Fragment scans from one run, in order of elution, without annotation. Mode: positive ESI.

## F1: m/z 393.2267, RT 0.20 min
**high (over 33%)** 149.0170
**mid (8 to 33%)** 232.9700 / 271.9296 / 376.2532
**low (up to 8%)** 128.9473 / 167.0261 / 167.0382 / 195.0247 / 272.9295 / 286.9635 / 288.9578 / 332.9482 / 332.9843 / 376.2335

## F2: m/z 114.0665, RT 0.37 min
**high (over 33%)** 79.0499 / 86.0708
**mid (8 to 33%)** 55.0523 / 96.9211

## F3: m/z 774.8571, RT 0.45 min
**high (over 33%)** 316.9201 / 496.8975 / 578.9003 / 594.8726 / 774.8551
**mid (8 to 33%)** 136.9412 / 218.9427 / 234.9164 / 398.9268 / 414.8935 / 480.9263 / 512.8690 / 610.8622 / 676.8729

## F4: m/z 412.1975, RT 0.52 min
**high (over 33%)** 412.1951
**mid (8 to 33%)** 395.2642
**low (up to 8%)** 87.0490 / 87.0582 / 175.1405 / 195.0317 / 217.0257 / 229.0471 / 335.0481 / 353.0171 / 375.9964 / 377.2587 / 377.2797 / 394.2120

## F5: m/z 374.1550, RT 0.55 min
**high (over 33%)** 374.1553
**mid (8 to 33%)** 148.0500 / 176.0817
**low (up to 8%)** 78.0355 / 133.0748 / 148.0866 / 149.0537 / 177.0833 / 178.0860 / 211.0842 / 239.1095

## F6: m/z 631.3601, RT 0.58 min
**high (over 33%)** 238.0992 / 256.1094 / 631.3582
**low (up to 8%)** 166.0434 / 167.0489 / 184.0522 / 376.2582 / 613.3494

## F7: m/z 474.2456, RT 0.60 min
**high (over 33%)** 59.0632 / 414.2053
**mid (8 to 33%)** 88.0775 / 376.2606 / 387.1902 / 457.3507
**low (up to 8%)** 60.0642 / 105.0737 / 279.2328 / 377.2668 / 398.2472 / 421.3184 / 432.2151 / 439.3394

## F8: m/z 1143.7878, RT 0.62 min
**high (over 33%)** 376.2591 / 393.2857 / 768.5338
**mid (8 to 33%)** 751.5108 / 1143.7837
**low (up to 8%)** 392.0296

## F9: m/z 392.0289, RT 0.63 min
**high (over 33%)** 331.0490 / 332.0484 / 376.2594
**mid (8 to 33%)** 149.0235 / 150.0298 / 226.0551 / 252.0408 / 287.0529 / 288.0604 / 301.1468 / 331.9526 / 375.2325 / 375.2558 / 376.2788

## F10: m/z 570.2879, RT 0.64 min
**high (over 33%)** 195.0357 / 570.2842
**mid (8 to 33%)** 116.9679
**low (up to 8%)** 134.9767 / 152.9865 / 371.2271 / 376.2639

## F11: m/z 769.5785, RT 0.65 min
**high (over 33%)** 376.2588 / 377.2621 / 393.2854 / 394.2886
**mid (8 to 33%)** 752.5111
**low (up to 8%)** 376.0606 / 398.2399

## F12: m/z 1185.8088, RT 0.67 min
**high (over 33%)** 434.3119 / 435.3136
**mid (8 to 33%)** 809.5659 / 810.5643 / 1185.8153
**low (up to 8%)** 432.9292 / 809.5287

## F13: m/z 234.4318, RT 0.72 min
**high (over 33%)** 155.0713 / 217.1081
**mid (8 to 33%)** 86.0947 / 89.0577 / 111.0429 / 121.0546 / 127.0749 / 131.9704 / 173.0772 / 181.1075 / 217.1361
**low (up to 8%)** 55.0582 / 69.0710 / 119.0528

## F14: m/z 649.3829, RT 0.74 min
**high (over 33%)** 235.1796 / 415.2166
**mid (8 to 33%)** 414.2138
**low (up to 8%)** 86.0971 / 415.1605

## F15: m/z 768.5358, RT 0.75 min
**high (over 33%)** 376.2596 / 393.2857
**mid (8 to 33%)** 751.5123 / 768.5389
**low (up to 8%)** 375.0568

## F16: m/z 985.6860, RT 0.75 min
**high (over 33%)** 235.1794 / 610.4310
**mid (8 to 33%)** 985.6800
**low (up to 8%)** 86.0980 / 376.2616

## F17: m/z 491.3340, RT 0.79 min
**high (over 33%)** 257.1617
**mid (8 to 33%)** 308.1946 / 392.2515
**low (up to 8%)** 100.1120 / 207.1091 / 235.1792 / 368.9843 / 369.0083 / 374.2440 / 386.9992 / 409.1762 / 431.0109 / 431.1075 / 431.3194

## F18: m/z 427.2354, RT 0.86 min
**high (over 33%)** 59.0630 / 427.2356
**low (up to 8%)** 232.9960 / 262.9919 / 323.0266 / 324.3275 / 341.0353 / 344.9803 / 390.9814 / 391.0276 / 391.3389 / 409.3049 / 409.3342 / 410.2227

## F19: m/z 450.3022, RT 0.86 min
**high (over 33%)** 450.3055
**mid (8 to 33%)** 59.0629 / 409.1787 / 433.1543
**low (up to 8%)** 337.0214 / 389.9855 / 390.3454 / 391.1664 / 394.0880 / 415.3113 / 432.3576 / 432.8825 / 433.2191 / 433.3268

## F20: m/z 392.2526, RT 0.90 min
**high (over 33%)** 308.1987 / 374.2435 / 392.2545
**mid (8 to 33%)** 207.1146 / 332.0506
**low (up to 8%)** 57.0718 / 149.0215 / 195.0361 / 224.1371 / 270.0487 / 288.0602 / 331.0456 / 333.1602 / 333.2000

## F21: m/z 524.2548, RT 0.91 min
**high (over 33%)** 451.1617
**mid (8 to 33%)** 331.1302 / 395.1014 / 433.1544 / 524.2564
**low (up to 8%)** 165.0321 / 175.0154 / 275.0676 / 321.0311 / 339.0382 / 377.0911 / 387.1925 / 507.2273 / 507.3669

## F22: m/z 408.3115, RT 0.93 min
**high (over 33%)** 331.0422 / 331.2643 / 345.2762 / 355.2598 / 373.2739 / 391.2948 / 408.3157
**mid (8 to 33%)** 149.0245 / 285.2622 / 287.0486 / 299.2733 / 313.2549 / 327.2631 / 391.3126

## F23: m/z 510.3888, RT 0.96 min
**high (over 33%)** 331.1311 / 395.1005 / 451.1629 / 493.2100
**mid (8 to 33%)** 377.0885 / 387.1867 / 390.9592 / 430.3372 / 433.1507 / 439.3623 / 457.3708 / 475.3821 / 493.3931 / 510.3819

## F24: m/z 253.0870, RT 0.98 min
**high (over 33%)** 59.0629 / 116.9674 / 195.0360
**mid (8 to 33%)** 134.9779 / 253.0876
**low (up to 8%)** 88.9381 / 114.9525 / 152.9852 / 177.0300 / 180.1227

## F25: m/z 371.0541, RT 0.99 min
**high (over 33%)** 195.0340 / 259.0786 / 315.1343 / 371.0541
**mid (8 to 33%)** 59.0632 / 116.9667 / 116.9771 / 175.0127 / 195.0545 / 268.2584 / 310.9951 / 315.1535 / 329.0104 / 354.0170

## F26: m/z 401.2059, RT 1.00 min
**high (over 33%)** 59.0626 / 401.2045
**low (up to 8%)** 185.1313 / 214.9533 / 239.1225 / 240.2347 / 289.0728 / 296.9475 / 296.9617

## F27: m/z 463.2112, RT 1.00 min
**high (over 33%)** 463.2113
**mid (8 to 33%)** 59.0631 / 376.2574 / 381.1140
**low (up to 8%)** 88.0779 / 147.0661 / 150.0601 / 298.9520 / 365.1444 / 376.2706 / 403.1459 / 430.0939 / 446.1415 / 446.2258

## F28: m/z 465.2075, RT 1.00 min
**high (over 33%)** 465.2113
**mid (8 to 33%)** 59.0624 / 404.9689 / 429.3362 / 447.3777
**low (up to 8%)** 157.0711 / 349.0933 / 385.2977 / 401.3647 / 405.1439 / 405.1524 / 411.3289 / 421.0272 / 429.3092

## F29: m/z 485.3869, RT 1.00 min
**high (over 33%)** 404.3587 / 432.3506 / 450.3633 / 468.3779
**mid (8 to 33%)** 281.2429 / 299.2620 / 390.3371 / 404.3704 / 414.3422 / 425.2935 / 485.3806
**low (up to 8%)** 396.3335 / 404.3929 / 450.4181

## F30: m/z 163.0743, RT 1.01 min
**high (over 33%)** 77.0409 / 105.0343
**low (up to 8%)** 51.0274 / 89.0615 / 117.0561 / 145.0688 / 147.0884

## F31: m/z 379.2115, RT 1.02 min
**high (over 33%)** 149.0202 / 214.9523 / 256.9648 / 258.9623 / 318.9866
**mid (8 to 33%)** 73.0611 / 154.9347 / 195.0344 / 258.9429 / 260.9555 / 275.0103 / 279.0851 / 280.1104 / 296.9848

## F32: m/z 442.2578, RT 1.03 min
**high (over 33%)** 100.1138 / 442.2579
**mid (8 to 33%)** 83.0872 / 200.9952 / 389.3469 / 425.3611
**low (up to 8%)** 182.0895 / 182.9866 / 275.2002 / 327.2888 / 407.3260 / 407.3452 / 425.2559 / 425.3219

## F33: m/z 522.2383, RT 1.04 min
**high (over 33%)** 393.0841 / 449.1478
**mid (8 to 33%)** 105.0700 / 260.9941 / 337.0275 / 505.1993 / 505.2211 / 522.2395
**low (up to 8%)** 129.0551 / 385.1733 / 449.2047 / 479.2085 / 504.0547 / 504.3937

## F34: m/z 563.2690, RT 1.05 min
**high (over 33%)** 563.2766
**mid (8 to 33%)** 59.0636 / 195.0305 / 442.9614 / 442.9926 / 503.1441 / 503.2216 / 503.3049 / 521.3167
**low (up to 8%)** 257.0070 / 369.2703 / 503.1172

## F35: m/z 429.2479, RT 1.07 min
**high (over 33%)** 59.0621 / 235.1815 / 309.1932 / 368.9963 / 383.3272
**mid (8 to 33%)** 86.0973 / 116.9675 / 195.0386 / 249.1781 / 268.2607 / 369.1915 / 371.0538 / 411.3261 / 420.7797

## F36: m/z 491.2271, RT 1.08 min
**high (over 33%)** 368.9864 / 413.3336 / 431.1682 / 431.2224 / 432.2205
**mid (8 to 33%)** 59.0643 / 104.1133 / 280.9105 / 371.2458 / 429.3297

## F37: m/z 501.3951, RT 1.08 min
**high (over 33%)** 501.3887
**mid (8 to 33%)** 59.0665 / 268.2095 / 359.2729 / 360.2647 / 484.3092
**low (up to 8%)** 117.0141 / 144.1125 / 147.1140

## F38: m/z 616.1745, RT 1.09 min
**high (over 33%)** 616.1782
**mid (8 to 33%)** 557.1683
**low (up to 8%)** 175.1325 / 274.2745 / 337.2948 / 458.7789 / 498.1497 / 556.2668 / 599.4070 / 599.4450

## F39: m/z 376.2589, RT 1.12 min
**high (over 33%)** 376.2575
**mid (8 to 33%)** 256.9626 / 302.1862
**low (up to 8%)** 100.1123 / 191.1210 / 208.1479 / 214.9580 / 275.1752 / 292.2050 / 293.1841 / 315.9986 / 341.2822 / 341.3120 / 359.3112

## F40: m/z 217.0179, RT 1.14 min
**high (over 33%)** 217.0185
**mid (8 to 33%)** 98.9751 / 200.2025
**low (up to 8%)** 54.9867 / 98.9920 / 128.0691 / 155.0689 / 157.0240 / 158.0090 / 173.0827 / 175.9861

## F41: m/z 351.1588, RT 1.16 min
**high (over 33%)** 193.0632 / 277.0799 / 277.1047
**mid (8 to 33%)** 128.9723 / 221.0942 / 232.9849 / 269.2086 / 292.9982 / 319.2314
**low (up to 8%)** 259.0788

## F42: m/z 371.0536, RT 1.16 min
**high (over 33%)** 59.0613 / 116.9695 / 195.0315 / 289.1649 / 354.3553 / 371.0527
**mid (8 to 33%)** 268.2531 / 268.2683 / 311.0208 / 315.1349
**low (up to 8%)** 116.9857 / 129.0573 / 195.0441 / 328.9960

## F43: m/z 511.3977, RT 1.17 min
**high (over 33%)** 232.9937 / 390.9749 / 475.3757 / 476.3565 / 476.3870 / 493.3727 / 494.3826
**mid (8 to 33%)** 195.0300 / 249.1855 / 275.2852 / 304.8689 / 440.3649 / 451.0094 / 458.3556

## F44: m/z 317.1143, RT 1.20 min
**high (over 33%)** 317.1131
**mid (8 to 33%)** 256.9622 / 282.2525
**low (up to 8%)** 98.9766 / 150.1352 / 196.9139 / 196.9484 / 196.9568 / 236.2504 / 246.2263 / 257.2671 / 264.2431 / 274.9823 / 300.2632

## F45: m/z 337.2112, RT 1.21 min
**high (over 33%)** 59.0622
**mid (8 to 33%)** 279.0913 / 337.2130
**low (up to 8%)** 201.0401 / 201.0524 / 216.9547 / 277.0175 / 277.0371

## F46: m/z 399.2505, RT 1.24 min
**high (over 33%)** 399.2475
**mid (8 to 33%)** 199.0759 / 256.9680 / 299.1640 / 317.1089 / 338.9629
**low (up to 8%)** 55.0573 / 57.0720 / 59.0656 / 85.0298 / 98.9856 / 101.0953 / 180.9778 / 274.9747

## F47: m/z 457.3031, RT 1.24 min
**high (over 33%)** 59.0626 / 337.2025 / 396.9839
**mid (8 to 33%)** 195.0498 / 314.9821 / 397.2161 / 400.8174 / 440.2604
**low (up to 8%)** 157.1469 / 263.1060 / 337.2160 / 337.2322 / 422.3311 / 440.2856

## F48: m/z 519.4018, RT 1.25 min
**high (over 33%)** 184.0742 / 437.2126 / 483.3760 / 501.3856
**mid (8 to 33%)** 185.0741 / 232.9913 / 256.9613 / 405.2956 / 439.3976 / 459.2412
**low (up to 8%)** 59.0641 / 105.0682

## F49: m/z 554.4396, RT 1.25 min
**high (over 33%)** 501.3967 / 519.4006 / 537.3951 / 537.4213
**mid (8 to 33%)** 95.0886 / 243.2197 / 279.2347 / 389.3354 / 391.2745 / 542.3010
**low (up to 8%)** 307.1996 / 345.2751 / 373.2875 / 483.3640

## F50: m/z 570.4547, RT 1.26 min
**high (over 33%)** 184.0735 / 185.0729 / 552.3299 / 570.4483
**mid (8 to 33%)** 104.1064 / 133.0844 / 186.0799 / 195.0356 / 371.2272 / 387.2878 / 509.1850 / 517.3986 / 535.3994 / 553.4251

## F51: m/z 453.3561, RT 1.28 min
**high (over 33%)** 259.0656 / 312.2675 / 399.3169 / 417.3346 / 435.3451 / 435.3696 / 453.3595
**mid (8 to 33%)** 240.1414 / 311.2573 / 312.2472 / 393.2052 / 397.2145 / 435.2745 / 436.3587

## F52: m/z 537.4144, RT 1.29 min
**high (over 33%)** 406.2978 / 477.2912 / 501.3865 / 502.3857 / 520.2335
**mid (8 to 33%)** 59.0684 / 195.0305 / 243.1977 / 369.2806 / 393.3479 / 417.1770 / 483.4002 / 501.4005 / 519.3871

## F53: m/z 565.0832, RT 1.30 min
**high (over 33%)** 371.0556
**mid (8 to 33%)** 195.0343 / 310.9949 / 329.0052
**low (up to 8%)** 116.9679 / 152.9909 / 210.9078 / 268.9424 / 311.0144 / 353.0349 / 444.0040 / 504.1790 / 504.2028 / 505.2905

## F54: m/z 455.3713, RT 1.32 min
**high (over 33%)** 261.1058 / 391.3467 / 401.3407 / 402.3054 / 419.3561 / 437.3599
**mid (8 to 33%)** 59.0648 / 177.1658 / 292.9997 / 373.3658 / 393.0069 / 395.3494 / 419.3392
**low (up to 8%)** 142.0889

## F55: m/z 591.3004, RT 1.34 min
**high (over 33%)** 532.2503 / 533.3601 / 574.2219 / 574.4017
**mid (8 to 33%)** 59.0637 / 104.1052 / 176.0083 / 291.2227 / 368.0592 / 531.2366 / 531.3397 / 533.3386 / 573.4327 / 574.2371

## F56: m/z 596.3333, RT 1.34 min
**high (over 33%)** 184.0727 / 596.3407
**mid (8 to 33%)** 566.3104 / 579.1483
**low (up to 8%)** 88.0765 / 104.1109 / 124.9985 / 146.9847 / 493.4062 / 523.0919

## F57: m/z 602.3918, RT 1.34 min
**high (over 33%)** 544.3381
**mid (8 to 33%)** 184.0733
**low (up to 8%)** 104.1070 / 479.1736 / 483.2349 / 486.2803 / 526.3322 / 542.3076 / 602.3911

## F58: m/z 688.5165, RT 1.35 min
**high (over 33%)** 494.3244 / 688.5157
**mid (8 to 33%)** 503.3036 / 520.3371 / 629.3448
**low (up to 8%)** 89.0614 / 133.0838 / 177.1144 / 494.3801 / 505.3322 / 505.3612 / 542.3146 / 584.2763 / 629.3549

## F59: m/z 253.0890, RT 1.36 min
**high (over 33%)** 116.9688 / 195.0370
**mid (8 to 33%)** 59.0635 / 253.0883
**low (up to 8%)** 88.9373 / 114.9518 / 134.9797 / 152.9901

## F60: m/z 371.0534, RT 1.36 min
**high (over 33%)** 116.9682 / 159.0215 / 195.0349 / 215.0855 / 371.0551
**mid (8 to 33%)** 59.0644 / 268.2537 / 310.9883
**low (up to 8%)** 71.0503 / 116.9813 / 134.9750 / 292.9988 / 329.0120 / 343.1940

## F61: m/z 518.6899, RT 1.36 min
**high (over 33%)** 184.0720 / 184.0843 / 281.2585 / 455.3152 / 500.3350 / 501.3757
**mid (8 to 33%)** 421.3286 / 483.2982 / 483.3866

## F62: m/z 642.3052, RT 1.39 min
**high (over 33%)** 582.2820 / 642.3052
**mid (8 to 33%)** 343.1954
**low (up to 8%)** 104.1080 / 195.0360 / 196.0397 / 467.2053 / 477.1848 / 479.1861 / 523.2195 / 526.2555 / 580.2753 / 598.2722 / 625.2523

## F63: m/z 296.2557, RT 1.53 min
**high (over 33%)** 149.0243
**mid (8 to 33%)** 116.9682 / 121.0287 / 166.0096 / 184.0189 / 195.0381 / 196.0356 / 205.0836 / 238.0802 / 240.0950 / 279.1551 / 279.1666 / 279.2350
**low (up to 8%)** 205.1160

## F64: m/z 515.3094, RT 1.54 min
**high (over 33%)** 515.3087
**mid (8 to 33%)** 217.0165 / 321.1634 / 444.3932 / 455.0479 / 455.1743 / 455.2677 / 497.3554 / 498.2954
**low (up to 8%)** 195.0306 / 291.1935 / 401.2635

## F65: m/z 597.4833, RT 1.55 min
**high (over 33%)** 597.4782
**mid (8 to 33%)** 59.0616 / 195.0370 / 517.3556
**low (up to 8%)** 285.0181 / 459.3481 / 476.2184 / 497.3444 / 498.3269 / 498.3552 / 535.2704 / 535.2949 / 579.2714 / 580.1753

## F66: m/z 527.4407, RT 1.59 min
**high (over 33%)** 527.4419
**mid (8 to 33%)** 59.0625 / 469.3261
**low (up to 8%)** 89.0623 / 195.0419 / 238.9955 / 327.1959 / 327.2384 / 328.2036 / 333.3248 / 407.2100 / 467.2346 / 510.4020 / 518.3124

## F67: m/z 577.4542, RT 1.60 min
**high (over 33%)** 59.0639 / 195.0334 / 459.2549 / 460.2639 / 480.4152 / 497.4600 / 517.3650 / 519.3153 / 519.3354 / 559.3679
**mid (8 to 33%)** 480.3842 / 513.2194 / 559.3492 / 559.4618

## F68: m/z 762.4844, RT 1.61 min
**high (over 33%)** 568.3377 / 762.4958
**mid (8 to 33%)** 509.2699
**low (up to 8%)** 104.1059 / 184.0690 / 509.2409 / 509.2915 / 518.3228 / 518.3384 / 534.2942 / 553.1995 / 656.2742 / 702.2672 / 704.4122

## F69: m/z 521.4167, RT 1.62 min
**high (over 33%)** 184.0734 / 462.2546 / 521.4184
**mid (8 to 33%)** 104.1069 / 105.1132 / 185.0783 / 195.0364 / 461.2441 / 503.3282 / 503.3937 / 503.4179
**low (up to 8%)** 263.2324 / 391.3651 / 461.2593

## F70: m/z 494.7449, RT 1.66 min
**high (over 33%)** 228.9952 / 435.1740 / 459.3517 / 476.4145 / 477.1864 / 477.3692 / 477.3900
**mid (8 to 33%)** 100.1154 / 165.0285 / 184.0740 / 195.0269 / 217.0218 / 476.3498 / 477.2219

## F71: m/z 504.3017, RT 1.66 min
**high (over 33%)** 363.2946 / 504.3021
**mid (8 to 33%)** 445.2748 / 486.2907 / 486.3095
**low (up to 8%)** 55.0602 / 81.0709 / 86.1097 / 93.0709 / 104.1074 / 137.1318 / 443.9981 / 487.3366

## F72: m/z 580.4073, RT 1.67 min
**high (over 33%)** 184.0734 / 522.3553
**low (up to 8%)** 104.1076 / 482.3055 / 496.3446 / 504.3443 / 520.3016 / 520.3304 / 527.4191 / 545.3999 / 562.4092 / 563.3987 / 563.4338 / 578.5046

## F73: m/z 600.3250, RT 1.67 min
**high (over 33%)** 459.2517 / 518.3216 / 600.3195
**mid (8 to 33%)** 437.2058 / 540.3010
**low (up to 8%)** 104.1089 / 313.2738 / 346.0145 / 415.2148 / 479.2141 / 481.2332 / 538.2865 / 565.4639 / 583.4502

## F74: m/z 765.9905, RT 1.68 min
**high (over 33%)** 518.3225
**mid (8 to 33%)** 459.2495
**low (up to 8%)** 104.1081 / 146.9800 / 313.2711 / 459.2912 / 496.3440 / 519.3210 / 519.3364

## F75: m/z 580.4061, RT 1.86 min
**high (over 33%)** 522.3546
**mid (8 to 33%)** 184.0727 / 580.4039
**low (up to 8%)** 104.1080 / 504.3438

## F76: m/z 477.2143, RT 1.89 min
**high (over 33%)** 229.0023 / 435.1681 / 477.2110
**mid (8 to 33%)** 165.0316 / 183.0417 / 379.1063 / 417.1453
**low (up to 8%)** 117.0097 / 147.0203 / 195.0334 / 319.1953 / 417.1750 / 435.2127 / 442.3180

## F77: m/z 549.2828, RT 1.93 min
**high (over 33%)** 549.2878
**mid (8 to 33%)** 59.0624
**low (up to 8%)** 104.1064 / 183.0383 / 184.0726 / 195.0367 / 355.2860 / 379.1179 / 435.1681 / 489.1652 / 490.2322 / 490.2518 / 531.3676 / 547.5226

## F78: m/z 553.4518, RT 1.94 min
**high (over 33%)** 553.4471
**mid (8 to 33%)** 59.0627 / 493.1867 / 536.3884
**low (up to 8%)** 195.0340 / 359.1785 / 359.2507 / 415.9538 / 433.1346 / 492.2493 / 493.3302 / 497.0786 / 510.2921 / 536.4286

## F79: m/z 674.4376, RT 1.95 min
**high (over 33%)** 184.0741 / 480.3448 / 674.4318
**mid (8 to 33%)** 614.1960
**low (up to 8%)** 124.9974 / 195.0329 / 240.1058 / 394.0266 / 480.3839 / 560.2244 / 614.3178 / 614.3598 / 616.1840 / 638.4575

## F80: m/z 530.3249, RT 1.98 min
**high (over 33%)** 530.3300
**mid (8 to 33%)** 389.3087
**low (up to 8%)** 104.1114 / 215.1664 / 233.1671 / 281.2428 / 327.2795 / 341.3046 / 474.1316 / 474.1452 / 494.3155 / 500.8037 / 512.3102 / 512.3293

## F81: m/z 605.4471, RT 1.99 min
**high (over 33%)** 325.2087
**mid (8 to 33%)** 217.0174 / 411.0491
**low (up to 8%)** 324.1816 / 485.2963 / 545.3483 / 545.3653 / 547.3479

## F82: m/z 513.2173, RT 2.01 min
**high (over 33%)** 457.1516 / 513.2197
**mid (8 to 33%)** 232.9836 / 319.1972
**low (up to 8%)** 104.1086 / 146.8758 / 184.0712 / 185.0741 / 186.0761 / 250.9930 / 393.1729 / 478.4018 / 495.3618 / 496.4031

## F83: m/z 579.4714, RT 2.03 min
**high (over 33%)** 59.0626 / 465.1850 / 519.2350 / 579.4714
**mid (8 to 33%)** 238.9934 / 355.2080 / 385.3034 / 435.1696 / 436.1820 / 480.3539 / 492.2172 / 521.3295 / 548.2905 / 561.4612

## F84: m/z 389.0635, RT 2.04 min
**high (over 33%)** 195.0365
**mid (8 to 33%)** 116.9686 / 371.0561
**low (up to 8%)** 134.9785 / 152.9900 / 389.0661

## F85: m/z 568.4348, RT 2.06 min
**high (over 33%)** 510.3552
**mid (8 to 33%)** 184.0735
**low (up to 8%)** 104.1080 / 492.3437

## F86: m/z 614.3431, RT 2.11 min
**high (over 33%)** 473.2636 / 532.3383 / 614.3392
**mid (8 to 33%)** 133.0853 / 415.2526 / 451.2192 / 554.3085 / 579.4923 / 597.4392 / 597.4617 / 597.4893
**low (up to 8%)** 177.1097 / 437.3684 / 561.4871

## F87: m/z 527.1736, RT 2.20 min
**high (over 33%)** 527.1708
**mid (8 to 33%)** 471.1141
**low (up to 8%)** 59.0625 / 184.0744 / 185.0814 / 186.0667 / 195.0333 / 296.9973 / 327.1964 / 328.2116 / 466.9684 / 510.3927 / 510.4126

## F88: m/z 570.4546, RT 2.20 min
**high (over 33%)** 570.4573
**mid (8 to 33%)** 371.2275 / 455.1366 / 511.1959
**low (up to 8%)** 89.0594 / 133.0854 / 177.1124 / 195.0372 / 441.2678 / 512.2026 / 512.2336 / 553.3976 / 553.4153 / 553.4435

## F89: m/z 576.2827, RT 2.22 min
**high (over 33%)** 433.1511 / 576.2828
**mid (8 to 33%)** 88.0763
**low (up to 8%)** 70.0665 / 184.0776 / 244.9973 / 321.0280 / 377.0876 / 412.1736 / 489.2154 / 520.2275 / 574.4728

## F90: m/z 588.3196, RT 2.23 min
**high (over 33%)** 433.1518 / 588.3195
**mid (8 to 33%)** 100.1126
**low (up to 8%)** 83.0863 / 244.9989 / 321.0322 / 377.0898 / 489.2095 / 532.2592 / 586.4420

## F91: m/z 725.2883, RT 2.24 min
**high (over 33%)** 195.0338 / 237.0842 / 725.2885
**mid (8 to 33%)** 531.3464
**low (up to 8%)** 116.9685 / 531.2705 / 561.1430 / 665.3072 / 667.2798

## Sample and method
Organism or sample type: Homo sapiens
Study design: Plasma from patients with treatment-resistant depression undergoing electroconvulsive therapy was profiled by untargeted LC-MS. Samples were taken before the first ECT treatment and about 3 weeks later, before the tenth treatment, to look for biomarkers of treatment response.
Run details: time: baseline before first ECT; clinical group: treatment-resistant depression; material: blood plasma; treatment: electroconvulsive therapy; method: QTOF positive mode
Study: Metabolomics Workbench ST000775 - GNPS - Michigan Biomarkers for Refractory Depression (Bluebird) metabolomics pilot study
